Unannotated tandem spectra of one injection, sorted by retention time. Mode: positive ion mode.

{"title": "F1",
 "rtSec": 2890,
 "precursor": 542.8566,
 "m_z": [172.943, 374.828, 428.857, 446.865, 449.248, 466.883, 482.495, 482.893, 489.495, 493.457, 498.493, 498.990, 507.494, 507.985],
 "intensity": [29, 34, 40, 38, 29, 31, 30, 38, 34, 34, 96, 66, 100, 76]}

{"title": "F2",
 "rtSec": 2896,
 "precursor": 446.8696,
 "m_z": [320.891, 340.371, 350.913, 351.375, 365.149, 390.192, 401.166, 404.372, 406.046, 414.866, 416.996, 428.870, 430.911, 437.755],
 "intensity": [52, 44, 48, 41, 42, 53, 100, 48, 45, 45, 43, 62, 44, 44]}

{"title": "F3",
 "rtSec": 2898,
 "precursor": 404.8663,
 "m_z": [82.882, 142.978, 320.096, 336.222, 344.870, 348.866, 350.868, 355.874, 356.358, 360.840, 360.878, 382.853, 385.722, 392.400],
 "intensity": [75, 58, 64, 58, 70, 77, 84, 57, 100, 67, 67, 58, 61, 70]}

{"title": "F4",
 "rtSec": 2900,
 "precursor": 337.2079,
 "m_z": [232.858, 258.898, 260.909, 276.912, 285.729, 294.918, 295.309, 308.903, 309.908, 312.928, 317.936, 319.186, 319.954, 320.905],
 "intensity": [45, 80, 53, 87, 52, 100, 46, 49, 47, 92, 50, 42, 56, 42]}

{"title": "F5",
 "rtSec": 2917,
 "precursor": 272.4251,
 "m_z": [190.944, 198.926, 203.944, 204.931, 212.919, 214.916, 216.940, 219.936, 224.908, 228.925, 232.926, 234.892, 234.951, 252.962],
 "intensity": [25, 33, 21, 21, 22, 35, 51, 22, 21, 23, 38, 21, 100, 28]}

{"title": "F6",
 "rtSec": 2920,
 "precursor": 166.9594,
 "m_z": [105.962, 120.951, 124.971, 125.991, 127.034, 130.008, 133.973, 138.962, 141.954, 143.108, 144.000, 149.994, 164.986],
 "intensity": [24, 33, 100, 48, 13, 34, 84, 40, 42, 44, 40, 20, 28]}

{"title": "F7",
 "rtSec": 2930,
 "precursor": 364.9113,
 "m_z": [137.136, 277.877, 285.081, 288.905, 300.866, 307.864, 312.879, 313.864, 318.921, 323.912, 333.387, 337.208, 339.282, 344.032],
 "intensity": [52, 57, 60, 59, 49, 57, 100, 57, 62, 54, 55, 69, 61, 55]}

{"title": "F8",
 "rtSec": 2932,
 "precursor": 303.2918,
 "m_z": [200.891, 215.911, 227.881, 237.877, 245.894, 253.928, 255.948, 261.929, 263.904, 271.885, 276.933, 281.918, 291.891, 293.913],
 "intensity": [39, 36, 44, 46, 43, 41, 36, 40, 100, 36, 39, 49, 34, 42]}

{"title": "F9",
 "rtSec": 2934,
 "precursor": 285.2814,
 "m_z": [221.911, 222.920, 228.932, 242.906, 244.937, 254.911, 260.916, 260.979, 261.912, 263.907, 264.915, 269.921, 270.925, 285.279],
 "intensity": [28, 28, 28, 29, 59, 28, 53, 28, 70, 35, 33, 100, 38, 68]}

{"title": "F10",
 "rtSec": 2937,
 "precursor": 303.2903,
 "m_z": [227.885, 236.899, 237.871, 243.906, 245.899, 252.922, 254.916, 256.926, 263.905, 265.897, 268.955, 273.021, 275.911, 281.920],
 "intensity": [44, 43, 41, 47, 55, 62, 47, 44, 100, 43, 52, 41, 43, 50]}

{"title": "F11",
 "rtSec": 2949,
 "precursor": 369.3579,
 "m_z": [147.124, 245.878, 299.911, 317.202, 317.962, 320.164, 330.398, 330.904, 335.359, 337.380, 347.879, 354.888, 360.206, 360.365],
 "intensity": [32, 42, 38, 50, 39, 34, 44, 31, 37, 34, 35, 100, 35, 37]}

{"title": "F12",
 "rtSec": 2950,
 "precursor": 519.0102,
 "m_z": [254.911, 255.232, 320.883, 429.006, 442.482, 473.780, 476.325, 480.479, 497.460, 498.487, 500.814, 507.498, 509.303, 519.003],
 "intensity": [34, 33, 34, 38, 33, 42, 38, 38, 32, 34, 40, 100, 34, 32]}

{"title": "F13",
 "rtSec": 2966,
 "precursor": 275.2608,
 "m_z": [154.940, 198.929, 198.953, 199.944, 216.944, 233.915, 234.952, 235.967, 240.967, 250.935, 252.964, 258.931, 261.829, 270.931],
 "intensity": [18, 34, 27, 19, 50, 22, 100, 22, 21, 35, 30, 18, 18, 21]}

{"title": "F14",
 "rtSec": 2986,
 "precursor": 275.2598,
 "m_z": [153.124, 177.917, 213.911, 216.942, 216.970, 230.946, 232.949, 234.954, 235.939, 237.898, 242.913, 248.945, 252.955, 252.978],
 "intensity": [33, 32, 40, 36, 38, 33, 37, 100, 39, 37, 47, 37, 33, 42]}

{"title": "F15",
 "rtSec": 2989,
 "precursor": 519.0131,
 "m_z": [331.226, 334.255, 335.256, 361.821, 397.835, 401.980, 417.873, 458.800, 483.278, 496.812, 498.486, 499.040, 500.503, 507.498],
 "intensity": [50, 39, 39, 43, 38, 37, 42, 59, 44, 37, 73, 43, 37, 100]}

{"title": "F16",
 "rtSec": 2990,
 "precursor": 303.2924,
 "m_z": [211.859, 227.884, 235.884, 237.883, 245.896, 245.924, 263.906, 265.165, 281.911, 281.959, 284.926, 285.312, 286.919, 291.898],
 "intensity": [20, 51, 20, 25, 67, 36, 100, 21, 49, 24, 36, 21, 26, 20]}

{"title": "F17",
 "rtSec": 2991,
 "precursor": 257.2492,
 "m_z": [69.049, 166.805, 177.914, 195.913, 198.918, 213.921, 214.184, 216.930, 223.925, 234.942, 236.893, 236.942, 252.948, 254.948],
 "intensity": [38, 38, 38, 35, 49, 82, 35, 72, 44, 86, 37, 100, 66, 46]}

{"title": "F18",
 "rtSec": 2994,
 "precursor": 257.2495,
 "m_z": [125.147, 147.081, 159.143, 183.911, 196.950, 198.914, 213.924, 216.931, 234.941, 236.937, 237.946, 238.967, 252.957, 254.950],
 "intensity": [47, 43, 40, 68, 39, 56, 79, 88, 84, 68, 39, 40, 82, 100]}

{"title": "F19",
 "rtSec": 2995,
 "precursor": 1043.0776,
 "m_z": [122.060, 127.079, 435.705, 438.162, 723.409, 873.579, 935.367, 943.481, 943.986, 944.996, 989.056, 989.613, 995.057, 1043.086],
 "intensity": [55, 26, 17, 19, 14, 18, 13, 14, 100, 37, 25, 17, 23, 24]}

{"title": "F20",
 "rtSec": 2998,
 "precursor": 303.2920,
 "m_z": [115.955, 227.885, 229.884, 236.884, 241.229, 245.897, 261.916, 263.907, 268.905, 275.033, 281.915, 286.921, 288.935, 301.183],
 "intensity": [27, 62, 29, 24, 28, 84, 28, 100, 26, 26, 43, 39, 30, 33]}

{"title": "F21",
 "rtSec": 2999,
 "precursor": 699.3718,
 "m_z": [99.041, 109.032, 206.017, 267.271, 304.131, 305.245, 316.060, 387.118, 394.893, 395.314, 439.345, 440.341, 495.439, 603.343],
 "intensity": [24, 20, 19, 18, 19, 24, 19, 32, 19, 22, 100, 52, 21, 22]}

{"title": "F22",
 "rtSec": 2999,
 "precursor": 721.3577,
 "m_z": [191.184, 203.051, 267.271, 301.207, 456.099, 461.320, 495.465, 547.234, 565.682, 622.665, 641.738, 698.685, 717.878, 719.285],
 "intensity": [84, 70, 64, 61, 59, 100, 52, 64, 56, 66, 62, 61, 67, 57]}

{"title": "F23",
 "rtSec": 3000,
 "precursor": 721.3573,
 "m_z": [127.148, 211.211, 283.016, 284.020, 327.152, 336.083, 444.287, 447.302, 461.328, 462.330, 465.354, 468.418, 588.741, 721.348],
 "intensity": [37, 46, 100, 38, 36, 33, 36, 41, 38, 59, 37, 37, 47, 40]}

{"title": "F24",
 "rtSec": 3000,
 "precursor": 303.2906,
 "m_z": [198.900, 207.115, 207.889, 208.968, 227.889, 237.873, 245.899, 255.912, 262.900, 263.904, 265.906, 281.919, 284.178, 285.249],
 "intensity": [22, 36, 21, 22, 56, 23, 80, 23, 22, 100, 20, 30, 25, 20]}

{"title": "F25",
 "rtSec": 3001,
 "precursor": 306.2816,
 "m_z": [92.061, 136.090, 169.109, 203.947, 209.898, 212.230, 220.122, 227.884, 245.897, 247.891, 263.906, 286.917, 288.111, 304.306],
 "intensity": [36, 41, 37, 37, 41, 57, 39, 67, 37, 49, 100, 70, 43, 59]}

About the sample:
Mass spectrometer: maXis
Study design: Mass spectrometry of mouse samples from a maternal immune stimulation model of autism. Samples cover feces, intestine, cecum, brain and serum, plus plant feed and control runs.
Material: plant feed
Dose: 8 mg per 100 uL
Run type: medium control
Data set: Autism MIA mouse model 20140808
Accession: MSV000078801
